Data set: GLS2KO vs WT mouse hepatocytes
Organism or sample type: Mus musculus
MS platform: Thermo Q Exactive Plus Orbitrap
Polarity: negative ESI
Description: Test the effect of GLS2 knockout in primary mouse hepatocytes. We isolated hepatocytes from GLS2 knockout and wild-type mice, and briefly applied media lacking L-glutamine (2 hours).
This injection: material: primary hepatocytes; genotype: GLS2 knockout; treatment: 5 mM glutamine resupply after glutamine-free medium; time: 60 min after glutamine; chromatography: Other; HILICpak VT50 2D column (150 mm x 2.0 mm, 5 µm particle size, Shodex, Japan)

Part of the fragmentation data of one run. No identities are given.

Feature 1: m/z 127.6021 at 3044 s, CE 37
over 50%: 126.9052. up to 4%: 128.0356.

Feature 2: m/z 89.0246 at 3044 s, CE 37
over 50%: 89.0245. 4 to 15%: 83.8392.

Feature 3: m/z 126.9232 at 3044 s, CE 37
over 50%: 126.9051. up to 4%: 127.0495.

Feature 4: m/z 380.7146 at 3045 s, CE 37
over 50%: 126.9051. 4 to 15%: 380.7150.

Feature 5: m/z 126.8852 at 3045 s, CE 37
over 50%: 126.9051.

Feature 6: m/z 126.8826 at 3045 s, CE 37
over 50%: 126.9049. up to 4%: 127.0487.

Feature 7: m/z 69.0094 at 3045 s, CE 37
over 50%: 69.0095. 4 to 15%: 51.3432	51.7432	53.4374	56.4815	57.0971.

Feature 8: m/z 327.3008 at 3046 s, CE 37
over 50%: 126.9053. up to 4%: 52.9867	104.0668	129.9437	190.2400	234.9086	235.8741.

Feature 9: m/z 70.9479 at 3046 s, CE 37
over 50%: 50.0761	51.0464	52.8993	53.7575	54.8868	57.1799	57.3393	57.7573	61.0139	62.1529	62.6937	64.4041	66.5166	67.3158	67.3592	67.9448	68.3295	68.5192.

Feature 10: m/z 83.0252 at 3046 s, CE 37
over 50%: 83.0252. 4 to 15%: 68.4108	72.2265. up to 4%: 76.4727.

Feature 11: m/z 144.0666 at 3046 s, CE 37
over 50%: 58.0296	65.2821	81.6648	81.7095	108.4687.

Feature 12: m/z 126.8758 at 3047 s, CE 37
over 50%: 126.9050.

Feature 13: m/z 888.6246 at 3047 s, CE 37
over 50%: 70.4282	70.4324. 4 to 15%: 51.6425	57.2342	63.1601	71.3325	125.2383	171.3835	259.2733.

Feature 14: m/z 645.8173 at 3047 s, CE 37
over 50%: 126.9051. 15 to 50%: 299.8756. 4 to 15%: 254.8176. up to 4%: 96.0357	142.9612	387.8509.

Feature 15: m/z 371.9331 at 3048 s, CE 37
over 50%: 126.9051.

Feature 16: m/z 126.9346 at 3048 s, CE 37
over 50%: 126.9052.

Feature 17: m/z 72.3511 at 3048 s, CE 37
over 50%: 50.3250	50.4852	52.4623	56.5007	57.3766	58.0009	58.0358	59.3527	60.1417	61.7699	64.1878	64.4030	64.4316	64.8210	66.0831	67.8732	70.0976	70.1678.

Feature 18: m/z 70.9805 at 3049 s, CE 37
over 50%: 70.7469.

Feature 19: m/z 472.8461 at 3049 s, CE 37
over 50%: 126.9052. 4 to 15%: 254.8175	299.8752. up to 4%: 182.0284	192.0621.

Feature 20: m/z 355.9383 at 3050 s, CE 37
over 50%: 126.9051. up to 4%: 254.8174.

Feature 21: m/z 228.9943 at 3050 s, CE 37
over 50%: 71.0997. 15 to 50%: 59.9141	69.2278	73.4473	95.2167	148.3847. 4 to 15%: 53.6529.

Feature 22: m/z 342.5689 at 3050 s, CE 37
over 50%: 126.9052. up to 4%: 254.8174.

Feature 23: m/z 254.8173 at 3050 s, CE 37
over 50%: 126.9049. 4 to 15%: 254.8176.

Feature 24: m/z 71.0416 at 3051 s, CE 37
over 50%: 53.9835	65.5266.

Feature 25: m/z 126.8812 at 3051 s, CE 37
over 50%: 126.9049. up to 4%: 127.0514.

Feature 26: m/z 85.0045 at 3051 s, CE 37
over 50%: 85.0044. 4 to 15%: 57.9931. up to 4%: 55.5349	57.1082	72.3505	75.7467.

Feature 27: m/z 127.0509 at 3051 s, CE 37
over 50%: 126.9050. up to 4%: 127.0515.

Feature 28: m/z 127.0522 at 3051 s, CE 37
over 50%: 126.9051. up to 4%: 127.0515.

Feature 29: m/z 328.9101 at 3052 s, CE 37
over 50%: 126.9051. up to 4%: 254.8177.

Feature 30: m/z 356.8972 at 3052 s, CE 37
over 50%: 126.9051.

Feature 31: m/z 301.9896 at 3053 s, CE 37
over 50%: 126.9051. up to 4%: 100.9463	102.0561.

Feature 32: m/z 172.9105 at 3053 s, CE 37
over 50%: 56.0033	56.0206	62.9814	103.8639	138.0105.

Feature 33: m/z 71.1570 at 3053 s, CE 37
over 50%: 50.2956	54.2619	56.3120.

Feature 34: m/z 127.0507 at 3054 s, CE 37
over 50%: 126.9051.

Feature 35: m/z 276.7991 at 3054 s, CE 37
over 50%: 126.9052	276.7996.

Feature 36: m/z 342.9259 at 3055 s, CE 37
over 50%: 126.9052. up to 4%: 254.8176.

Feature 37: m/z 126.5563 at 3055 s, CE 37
over 50%: 126.9051. up to 4%: 127.0489.

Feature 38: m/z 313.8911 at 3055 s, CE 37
over 50%: 126.9051. up to 4%: 98.9492	254.8179.

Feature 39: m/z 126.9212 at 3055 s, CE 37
over 50%: 126.9051. up to 4%: 127.0496.

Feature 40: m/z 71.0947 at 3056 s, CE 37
over 50%: 71.5800.

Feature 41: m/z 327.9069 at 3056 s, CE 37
over 50%: 126.9051. up to 4%: 254.8175.

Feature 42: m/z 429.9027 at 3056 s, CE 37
over 50%: 126.9052. 4 to 15%: 70.9875. up to 4%: 55.9044	77.1039	88.0606	97.9324	102.0561	277.3257.

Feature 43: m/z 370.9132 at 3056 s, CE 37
over 50%: 126.9051. up to 4%: 254.8182	364.9243.

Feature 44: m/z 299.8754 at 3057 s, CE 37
over 50%: 126.9050. 4 to 15%: 98.9490	254.8176. up to 4%: 299.8751.

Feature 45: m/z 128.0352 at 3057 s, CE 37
over 50%: 128.0354. 15 to 50%: 71.3080. 4 to 15%: 50.8985	58.1539	110.4230	120.5980	126.3715.

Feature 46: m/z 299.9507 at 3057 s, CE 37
over 50%: 126.9051. 4 to 15%: 98.9491	254.8177.

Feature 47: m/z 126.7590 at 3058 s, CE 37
over 50%: 70.5784.

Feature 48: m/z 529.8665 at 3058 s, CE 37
over 50%: 126.9051. 4 to 15%: 68.0008	116.0575	156.8651	362.2035	473.0117	501.4947	527.7453.

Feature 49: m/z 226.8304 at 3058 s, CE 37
over 50%: 99.9257	226.8306. up to 4%: 79.3525	89.4384	105.2962.

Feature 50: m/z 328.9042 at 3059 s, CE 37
over 50%: 126.9050. up to 4%: 254.8174.

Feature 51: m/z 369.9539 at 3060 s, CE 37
over 50%: 126.9051.

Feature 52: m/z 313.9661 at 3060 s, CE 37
over 50%: 126.9052. 4 to 15%: 98.9491. up to 4%: 254.8176.

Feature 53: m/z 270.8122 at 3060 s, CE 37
over 50%: 126.9051. up to 4%: 88.9764	182.2379	197.4337	242.6777	270.8124.

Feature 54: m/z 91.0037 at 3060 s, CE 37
over 50%: 66.5328	72.3556	86.2322	88.3280.

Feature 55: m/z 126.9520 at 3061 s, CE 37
over 50%: 126.9051.

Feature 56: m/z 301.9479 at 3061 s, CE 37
over 50%: 126.9051. 4 to 15%: 100.9461. up to 4%: 102.0561	174.0770.

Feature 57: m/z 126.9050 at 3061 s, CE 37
over 50%: 126.9051.

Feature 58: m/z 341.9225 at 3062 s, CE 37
over 50%: 126.9051. up to 4%: 70.9814	254.8172.

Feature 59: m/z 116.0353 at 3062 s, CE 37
over 50%: 89.0145	116.0348. 15 to 50%: 89.0242.

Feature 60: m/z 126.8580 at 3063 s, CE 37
over 50%: 126.9052. up to 4%: 127.0492.

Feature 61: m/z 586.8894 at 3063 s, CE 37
over 50%: 126.9051. up to 4%: 53.8471	61.0779	64.5259	84.9813	88.5826	132.8130	137.4316	155.7494	161.3575.

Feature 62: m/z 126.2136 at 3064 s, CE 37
over 50%: 71.0940. 15 to 50%: 88.2443.

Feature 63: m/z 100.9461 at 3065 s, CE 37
over 50%: 100.9462. up to 4%: 84.9512.

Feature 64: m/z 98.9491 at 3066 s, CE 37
over 50%: 98.9490. 4 to 15%: 82.9542.

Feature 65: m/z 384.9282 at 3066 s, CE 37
over 50%: 126.9050. up to 4%: 58.7868	68.2782	68.4621	87.2929	89.7565	101.8558	145.7635	178.6644	271.5500.

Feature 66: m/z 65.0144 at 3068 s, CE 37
over 50%: 65.0145. 4 to 15%: 64.0067.

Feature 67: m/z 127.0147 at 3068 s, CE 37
over 50%: 126.9051.

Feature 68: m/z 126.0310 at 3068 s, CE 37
over 50%: 56.3925	62.0746	72.3419	77.4271	126.0314. 15 to 50%: 84.1560.

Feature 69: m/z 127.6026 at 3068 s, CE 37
over 50%: 99.7874.

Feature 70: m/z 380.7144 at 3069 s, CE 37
over 50%: 126.9050. 4 to 15%: 380.7148.

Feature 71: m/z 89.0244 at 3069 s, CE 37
over 50%: 89.0245. 4 to 15%: 55.2058	65.9277	70.8442	72.7643.

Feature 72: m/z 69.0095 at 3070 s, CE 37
over 50%: 69.0094. 4 to 15%: 56.8668.

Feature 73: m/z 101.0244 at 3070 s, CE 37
over 50%: 84.9512.

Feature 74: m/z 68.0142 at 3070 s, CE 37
over 50%: 50.0033	68.0142. 4 to 15%: 50.8194	56.6918.
